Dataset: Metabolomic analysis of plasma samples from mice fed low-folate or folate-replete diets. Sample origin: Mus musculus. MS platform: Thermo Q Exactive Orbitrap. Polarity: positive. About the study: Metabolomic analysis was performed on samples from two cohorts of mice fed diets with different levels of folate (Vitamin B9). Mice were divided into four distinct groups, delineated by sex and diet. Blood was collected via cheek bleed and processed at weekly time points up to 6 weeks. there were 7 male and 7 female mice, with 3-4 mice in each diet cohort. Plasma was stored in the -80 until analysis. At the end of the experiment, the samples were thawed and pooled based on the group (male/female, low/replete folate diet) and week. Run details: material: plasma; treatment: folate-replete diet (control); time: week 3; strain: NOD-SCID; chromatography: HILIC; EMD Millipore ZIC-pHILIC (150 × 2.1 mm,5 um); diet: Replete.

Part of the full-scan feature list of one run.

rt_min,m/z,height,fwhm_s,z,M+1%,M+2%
8.01,783.630,1.1e6,7,-,-,-
8.03,873.428,3.1e6,31,-,-,-
8.05,279.101,2.5e6,12,1,11,-
8.05,875.231,1.5e6,20,-,-,-
8.07,144.982,4.8e6,34,-,-,-
8.07,875.431,1.2e6,31,-,-,-
8.17,175.108,2.9e6,14,1,7,-
8.17,203.139,1.4e6,13,1,11,-
8.23,104.071,2.2e6,14,-,-,-
8.27,166.053,9.3e6,10,1,6,4
8.27,149.027,1.4e6,11,-,-,-
8.29,144.982,4.6e6,5,-,-,-
8.29,146.980,2.2e6,23,-,-,-
8.29,188.035,1.8e6,11,-,-,-
8.31,106.086,2.1e7,6,-,-,-
8.34,247.129,2.8e6,12,1,12,-
8.38,234.077,8.7e6,52,1,8,-
8.42,88.076,3.0e6,13,1,4,-
8.42,250.051,1.7e6,128,-,-,-
8.42,107.090,1.5e6,11,1,10,-
8.44,203.053,6.8e6,18,1,7,-
8.44,205.068,1.7e6,11,-,-,-
8.50,259.092,1.3e6,11,-,-,-
8.54,241.129,3.2e6,9,1,9,-
8.58,174.087,1.5e6,12,1,13,-
8.60,200.103,1.2e7,11,1,8,-
8.70,301.074,3.1e6,12,-,-,-
8.72,302.071,1.3e7,12,1,6,3
8.72,191.103,1.2e6,13,-,-,-
8.76,385.150,2.2e6,9,-,-,-
8.76,713.065,1.4e6,10,1,14,86
8.76,338.050,1.2e6,9,-,-,-
8.76,711.068,1.1e6,9,-,-,-
8.77,386.146,9.2e6,9,1,14,3
8.77,252.108,4.3e6,9,1,11,-
8.77,282.118,3.6e6,9,1,11,-
8.77,162.076,1.1e6,8,-,-,-
8.77,446.053,1.1e6,8,-,-,-
8.79,198.097,1.1e7,6,1,6,-
8.79,180.087,4.6e6,6,1,8,-
8.79,145.050,1.7e6,7,-,-,-
8.79,85.028,1.7e6,6,-,-,-
8.79,118.079,1.3e6,7,-,-,-
8.81,212.095,1.4e8,39,1,7,5
8.81,307.026,4.7e6,6,-,-,-
8.81,133.080,2.4e6,3,-,-,-
8.81,306.030,1.3e6,6,-,-,-
8.81,495.075,1.1e6,6,-,-,-
8.83,120.066,5.8e7,9,1,4,1
8.83,203.053,3.1e7,7,1,8,1
8.83,102.055,1.5e7,6,1,5,-
8.83,74.060,8.7e6,9,1,4,-
8.83,135.102,8.5e6,46,-,-,-
8.83,125.076,8.3e6,10,-,-,-
8.83,390.105,3.5e6,7,-,-,-
8.83,244.079,2.6e6,7,-,-,-
8.83,107.065,1.9e6,10,-,-,-
8.83,78.067,1.9e6,8,-,-,-
8.83,488.178,1.6e6,10,1,20,-
8.83,286.139,1.5e6,9,-,-,-
8.85,407.075,2.2e6,8,1,18,-
8.85,250.051,1.7e6,8,-,-,-
8.85,602.189,1.2e6,6,-,-,-
8.89,110.071,2.2e7,8,-,-,-
8.89,90.055,4.9e6,5,-,-,-
8.89,336.087,3.7e6,13,-,-,-
8.89,132.066,3.2e6,6,-,-,-
8.89,125.000,1.9e6,12,-,-,-
8.89,873.428,1.3e6,15,-,-,-
8.89,873.628,1.2e6,6,-,-,-
8.89,970.476,1.2e6,13,-,-,-
8.89,970.699,1.1e6,12,-,-,-
8.91,156.077,1.6e8,22,1,7,-
8.91,165.088,6.5e7,22,-,-,-
8.91,135.102,7.6e6,5,-,-,-
8.91,184.073,2.3e6,20,-,-,-
8.91,157.074,1.6e6,23,-,-,-
8.91,468.141,1.1e6,13,-,-,-
8.93,258.110,3.4e8,14,1,9,1
8.93,132.071,4.0e6,6,-,-,-
8.93,178.059,2.6e6,13,-,-,-
8.93,362.083,2.1e6,14,-,-,-
8.93,970.588,1.3e6,14,-,-,-
8.93,968.808,1.2e6,6,-,-,-
8.93,187.070,1.1e6,14,-,-,-
8.95,296.066,1.9e6,10,-,-,-
8.97,133.080,4.1e7,12,1,2,-
8.97,280.092,1.5e7,12,1,9,-
8.97,133.074,9.4e6,10,1,5,-
8.97,114.066,3.9e6,10,-,-,-
8.97,164.085,3.0e6,22,-,-,-
8.97,258.099,2.8e6,15,-,-,-
8.97,446.159,2.7e6,17,-,-,-
8.97,343.164,2.5e6,13,1,15,-
8.97,258.096,2.4e6,14,-,-,-
8.97,263.146,2.1e6,9,-,-,-
8.97,389.179,1.6e6,9,-,-,-
8.97,111.075,1.1e6,23,-,-,-
8.99,132.077,9.1e8,12,1,0,-
8.99,90.055,2.7e7,6,-,-,-
8.99,118.079,1.6e7,22,-,-,-
8.99,104.107,2.7e6,13,-,-,-
8.99,259.107,1.3e6,14,-,-,-
8.99,988.700,1.1e6,7,-,-,-
9.01,441.163,4.9e6,14,1,28,-
9.01,164.091,1.4e6,24,-,-,-
9.02,318.129,1.7e6,15,1,15,-
9.04,90.055,3.0e7,7,1,3,-
9.06,132.066,3.0e7,10,1,5,1
9.06,94.062,3.0e6,10,-,-,-
9.06,86.060,1.7e6,13,-,-,-
9.06,95.060,1.2e6,120,-,-,-
9.08,129.066,3.5e6,9,-,-,-
9.08,458.167,1.7e6,9,1,23,-
9.12,391.101,1.6e7,14,1,13,3
9.12,230.096,3.3e6,12,1,12,-
9.14,390.105,4.1e6,14,-,-,-
9.14,306.030,1.5e6,12,-,-,-
9.16,234.077,1.0e7,17,1,8,4
9.16,307.026,6.2e6,12,1,6,-
9.16,120.066,5.8e6,8,-,-,-
9.16,244.079,4.0e6,10,1,10,-
9.16,281.030,2.1e6,12,-,-,-
9.16,198.097,1.4e6,8,-,-,-
9.16,293.705,1.1e6,14,2,40,-
9.18,203.053,4.7e7,10,1,7,1
9.18,304.150,6.9e6,8,1,13,-
9.18,386.146,6.6e6,9,1,13,-
9.18,178.134,5.6e6,31,-,-,-
9.18,146.092,2.2e6,5,-,-,-
9.18,407.075,2.0e6,15,1,19,-
9.18,385.149,1.6e6,9,-,-,-
9.20,309.129,8.8e6,9,1,13,-
9.20,84.044,5.4e6,3,-,-,-
9.20,302.071,3.5e6,10,-,-,-
9.20,101.071,1.7e6,3,-,-,-
9.26,146.093,4.5e6,8,-,-,-
9.26,331.111,1.6e6,9,-,-,-
9.28,169.058,2.0e7,10,1,5,-
9.28,151.048,4.5e6,9,1,7,-
9.28,229.118,4.2e6,12,1,13,-
9.28,152.032,2.2e6,10,-,-,-
9.28,189.123,1.6e6,12,-,-,-
9.28,132.102,1.1e6,12,-,-,-
9.29,130.045,2.1e6,14,-,-,-
9.29,185.032,1.4e6,8,-,-,-
9.29,968.474,1.3e6,12,-,-,-
9.29,191.040,1.2e6,7,-,-,-
9.33,101.071,7.5e6,12,1,5,-
9.33,131.047,1.3e6,14,-,-,-
9.33,968.585,1.1e6,20,-,-,-
9.35,130.050,3.1e8,15,1,6,1
9.35,147.076,2.8e8,15,1,0,1
9.35,84.044,2.2e7,13,1,4,-
9.35,148.080,1.6e7,14,1,2,-
9.35,135.102,9.0e6,521,-,-,-
9.35,171.076,4.8e6,15,1,8,-
9.37,148.074,2.0e6,15,-,-,-
9.37,124.087,1.7e6,308,-,-,-
9.37,311.123,1.1e6,14,-,-,-
9.41,190.119,1.3e6,12,-,-,-
9.47,126.022,3.2e7,13,1,2,5
9.47,360.150,1.7e6,13,1,15,-
9.53,133.061,5.4e6,11,1,5,-
9.53,176.103,1.4e6,11,-,-,-
9.55,365.105,4.8e6,19,1,14,-
9.57,155.043,1.3e6,14,-,-,-
9.59,204.134,1.1e6,24,-,-,-
9.66,144.982,4.1e6,46,-,-,-
9.66,227.114,1.8e6,13,1,12,-
9.72,234.077,8.0e6,18,-,-,-
9.72,219.098,3.2e6,12,1,8,-
9.74,165.088,8.1e6,14,-,-,-
9.74,203.053,1.3e6,13,-,-,-
9.76,250.051,1.9e6,17,1,9,9
9.76,399.144,1.2e6,13,1,19,-
9.80,106.050,1.1e7,9,1,3,-
9.80,118.061,1.1e7,9,1,4,-
9.80,110.057,2.0e6,9,-,-,-
9.80,76.039,1.9e6,9,-,-,-
9.80,88.039,1.3e6,9,-,-,-
9.80,288.075,1.1e6,11,1,12,-
9.82,159.076,2.3e7,4,-,-,-
9.82,154.074,2.8e6,4,-,-,-
9.90,113.071,5.1e6,6,1,6,-
9.92,154.074,9.1e6,11,-,-,-
9.92,148.060,7.7e6,11,1,6,-
9.92,214.059,3.2e6,14,1,7,8
9.92,136.064,3.1e6,12,-,-,-
9.92,115.087,1.5e6,14,-,-,-
9.92,114.055,1.1e6,13,-,-,-
9.94,159.076,1.2e8,13,1,7,1
9.94,176.103,9.0e7,13,1,7,1
9.94,198.085,2.8e7,13,1,6,-
9.94,184.073,1.8e7,19,1,5,-
9.94,125.071,1.4e6,86,-,-,-
9.94,70.065,1.4e6,12,-,-,-
9.94,373.180,1.2e6,8,1,13,-
9.94,177.101,1.0e6,12,-,-,-
9.96,116.071,1.9e6,15,-,-,-
9.96,220.067,1.2e6,12,-,-,-
9.98,249.108,1.1e6,12,-,-,-
10.08,162.076,5.7e6,11,1,7,-
10.10,144.066,3.3e6,9,1,7,-
10.12,147.077,3.4e6,14,-,-,-
10.12,139.055,2.8e6,9,-,-,-
10.12,134.045,1.3e6,11,-,-,-
10.16,365.105,1.4e6,15,1,16,-
10.19,147.077,2.7e6,18,-,-,-
10.19,243.109,1.2e6,14,1,11,-
10.19,90.091,1.2e6,12,-,-,-
10.23,104.107,1.7e7,5,-,-,-
10.25,286.151,2.2e6,10,1,12,-
10.29,104.107,5.3e7,5,-,-,-
10.31,276.119,1.8e7,11,1,11,1
10.31,298.101,2.1e6,12,1,11,-
10.31,90.091,1.7e6,7,-,-,-
10.33,212.043,3.3e6,11,1,4,-
10.33,146.980,1.7e6,139,-,-,-
10.35,205.082,4.3e6,11,1,9,-
10.35,105.110,3.2e6,12,-,-,-
10.37,305.145,2.6e6,11,1,11,-
10.49,125.071,1.3e6,68,1,8,-
10.51,144.982,3.9e6,53,-,-,-
10.59,309.165,1.6e6,12,1,13,-
10.61,262.140,3.2e6,11,1,10,-
10.63,235.092,2.2e6,12,1,9,-
10.63,245.038,1.4e6,13,-,-,-
10.65,241.031,6.3e6,13,1,6,8
10.65,263.013,2.4e6,11,1,7,10
10.67,249.045,3.0e6,13,-,-,-
10.69,295.150,1.1e6,9,-,-,-
10.73,276.155,6.7e6,8,1,11,-
10.77,262.103,1.1e6,9,-,-,-
10.93,134.118,2.9e6,15,1,7,-
11.16,337.171,3.7e6,12,1,12,-
11.22,309.165,1.8e6,13,-,-,-
11.46,203.150,7.5e6,15,1,8,-
11.54,427.095,6.1e6,11,1,14,8
11.56,430.098,1.4e6,11,1,33,-
11.56,449.077,1.2e6,11,1,16,-
11.66,304.161,5.0e6,12,1,12,-
11.66,370.073,1.8e6,12,1,14,10
11.69,276.155,3.9e6,12,1,13,-
12.05,147.113,1.1e6,17,-,-,-
12.07,234.077,2.5e6,62,1,9,-
12.07,619.165,1.4e6,12,1,21,11
12.23,189.160,2.4e6,14,1,10,-
12.51,215.016,5.6e6,8,1,7,-
12.54,191.139,8.0e6,13,1,10,-
12.60,133.097,1.1e7,17,1,6,-
12.60,116.071,9.3e6,18,1,5,-
12.60,115.087,2.4e6,17,1,6,-
12.72,189.135,1.5e6,17,1,8,-
12.92,161.128,5.0e6,17,1,8,2
13.00,247.166,2.2e6,128,-,-,-
13.08,234.077,2.8e6,49,1,7,-
13.49,147.113,3.1e7,7,-,-,-
13.49,169.095,2.4e6,7,-,-,-
13.53,137.104,2.1e6,5,-,-,-
13.57,84.081,3.0e6,21,1,6,-
13.57,169.095,2.6e6,18,-,-,-
13.57,129.102,1.3e6,17,1,9,-
13.59,147.113,3.7e7,16,1,0,-
13.59,130.086,3.0e7,21,1,0,-
13.59,148.116,2.4e6,21,1,2,-
13.59,131.090,2.3e6,21,1,3,-
13.63,137.103,2.8e6,18,-,-,-
13.65,155.127,3.8e6,22,-,-,-
13.65,191.077,1.7e6,25,1,7,-
14.09,158.092,1.4e6,22,-,-,-
14.11,175.119,8.5e7,22,1,7,-
14.11,130.097,1.1e6,22,-,-,-
14.13,176.116,1.3e6,23,-,-,-
14.17,185.127,2.1e7,24,-,-,-
14.17,197.101,1.6e6,19,1,7,-
16.44,144.982,1.7e6,193,-,-,-
16.46,212.095,3.9e7,179,-,-,-
16.46,73.065,1.1e6,262,-,-,-
16.46,89.060,1.1e6,335,-,-,-
16.76,213.098,2.9e6,177,-,-,-
16.76,214.091,1.7e6,179,-,-,-
16.78,118.086,1.1e6,134,-,-,-
17.17,144.982,1.5e6,11,-,-,-
17.37,118.086,1.1e6,15,-,-,-
17.51,234.077,6.4e6,183,1,8,-
17.51,250.051,2.2e6,126,1,8,-
17.51,144.982,1.6e6,22,-,-,-
17.75,144.982,1.8e6,24,-,-,-
17.81,166.975,1.2e6,30,-,-,-
17.83,130.958,1.9e6,6,-,-,-
17.85,128.914,1.3e6,5,-,-,-
17.87,128.992,1.5e6,8,-,-,-
17.89,128.948,2.8e6,17,-,-,-
17.89,128.957,2.5e6,18,-,-,-
17.91,380.899,1.2e6,17,-,-,-
17.91,906.774,1.2e6,14,-,-,-
17.93,157.083,4.3e6,21,1,9,-
17.93,486.864,4.1e6,16,-,-,-
17.93,213.146,2.7e6,22,1,16,-
17.93,764.736,2.4e6,15,-,-,-
17.93,632.846,1.6e6,17,-,-,-
17.93,738.810,1.5e6,16,1,15,-
17.93,581.837,1.4e6,12,-,-,-
17.93,128.947,1.4e6,20,-,-,-
17.93,212.936,1.3e6,21,-,-,-
17.93,519.839,1.2e6,14,1,20,-
17.93,128.993,1.1e6,5,-,-,-
17.95,168.946,3.0e7,20,1,1,1
17.95,296.918,4.6e6,18,1,4,-
17.95,252.928,4.5e6,18,1,3,-
17.95,354.895,2.6e6,17,-,-,-
17.95,698.764,1.9e6,15,1,11,16
17.95,720.774,1.7e6,15,1,14,-
17.95,716.828,1.3e6,18,1,12,-
17.95,804.757,1.2e6,15,-,-,-
17.95,760.791,1.1e6,15,-,-,-
17.95,213.110,1.1e6,22,-,-,-
17.95,928.757,1.1e6,13,1,25,-
17.95,561.828,1.1e6,16,-,-,-
17.97,128.953,3.9e8,21,1,1,1
17.97,380.874,3.1e7,16,1,4,3
17.97,446.846,2.3e7,16,1,5,2
17.97,486.838,1.5e7,15,1,5,6
17.97,552.811,1.2e7,16,1,7,-
17.97,318.900,9.8e6,18,1,4,-
17.97,424.864,9.6e6,16,1,4,3
17.97,402.882,8.8e6,17,1,5,-
17.97,208.938,7.4e6,18,1,2,-
17.97,314.902,6.6e6,17,1,4,-
17.97,592.802,5.7e6,16,-,-,-
17.97,658.774,5.6e6,15,-,-,-
17.97,358.892,4.3e6,17,-,-,-
17.97,570.846,3.9e6,16,1,8,-
17.97,636.791,3.1e6,15,1,12,7
17.97,420.866,3.1e6,15,-,-,-
17.97,464.882,3.0e6,18,1,9,-
17.97,654.828,3.0e6,16,1,16,5
17.97,499.828,1.9e6,13,-,-,-
17.97,548.865,1.8e6,16,-,-,-
17.97,398.884,1.5e6,16,-,-,-
17.97,605.792,1.4e6,15,-,-,-
17.97,782.773,1.4e6,14,1,11,-
17.97,625.786,1.4e6,10,-,-,-
17.97,780.800,1.3e6,6,-,-,-
17.97,550.838,1.2e6,12,-,-,-
17.97,413.860,1.1e6,14,-,-,-
17.97,623.827,1.1e6,16,-,-,-
17.97,526.883,1.1e6,17,-,-,-
17.99,234.918,9.9e7,18,1,2,1
17.99,274.910,9.7e7,18,1,2,2
17.99,340.881,5.1e7,17,1,3,2
17.99,508.846,5.4e6,16,-,-,-
17.99,530.829,4.9e6,16,1,5,-
17.99,592.828,4.1e6,16,-,-,-
17.99,614.809,3.6e6,15,1,8,4
17.99,212.033,3.4e6,29,-,-,-
17.99,676.809,2.9e6,14,1,12,-
17.99,698.792,2.3e6,16,1,13,-
17.99,435.855,1.9e6,14,-,-,-
17.99,541.819,1.9e6,14,-,-,-
17.99,822.792,1.5e6,15,1,15,-
17.99,466.841,1.4e6,13,1,20,-
17.99,393.863,1.2e6,15,-,-,-
17.99,696.819,1.1e6,8,-,-,-
18.02,128.991,1.4e6,9,-,-,-
18.14,144.927,1.1e6,5,-,-,-
18.24,258.936,1.4e6,13,-,-,-
18.30,112.980,1.8e6,13,-,-,-
18.32,250.891,1.4e6,11,-,-,-
18.32,290.884,1.2e6,14,-,-,-
18.36,144.927,1.2e7,16,1,1,7
18.44,160.901,1.1e7,16,1,1,15
18.44,78.956,1.3e6,19,-,-,-
18.46,94.930,3.2e6,14,-,-,-
18.48,176.875,6.7e6,13,1,1,22
18.48,243.981,1.6e6,24,-,-,-
18.52,250.051,1.1e7,59,-,-,-
18.68,144.982,1.5e6,28,-,-,-
18.76,102.055,1.1e6,279,-,-,-
18.92,118.086,1.2e6,56,-,-,-
18.96,144.982,1.3e6,6,-,-,-
19.00,118.086,1.1e6,5,-,-,-
19.06,128.953,2.7e6,77,-,-,-
19.08,144.982,1.5e6,10,-,-,-
19.08,118.086,1.1e6,10,-,-,-
19.25,118.086,1.1e6,9,-,-,-
19.27,144.982,1.4e6,9,-,-,-
19.31,149.023,1.4e6,43,-,-,-
19.47,118.086,1.2e6,34,-,-,-
19.57,135.102,7.6e6,124,-,-,-
19.67,171.113,1.3e6,114,-,-,-
19.69,144.982,1.5e6,34,-,-,-
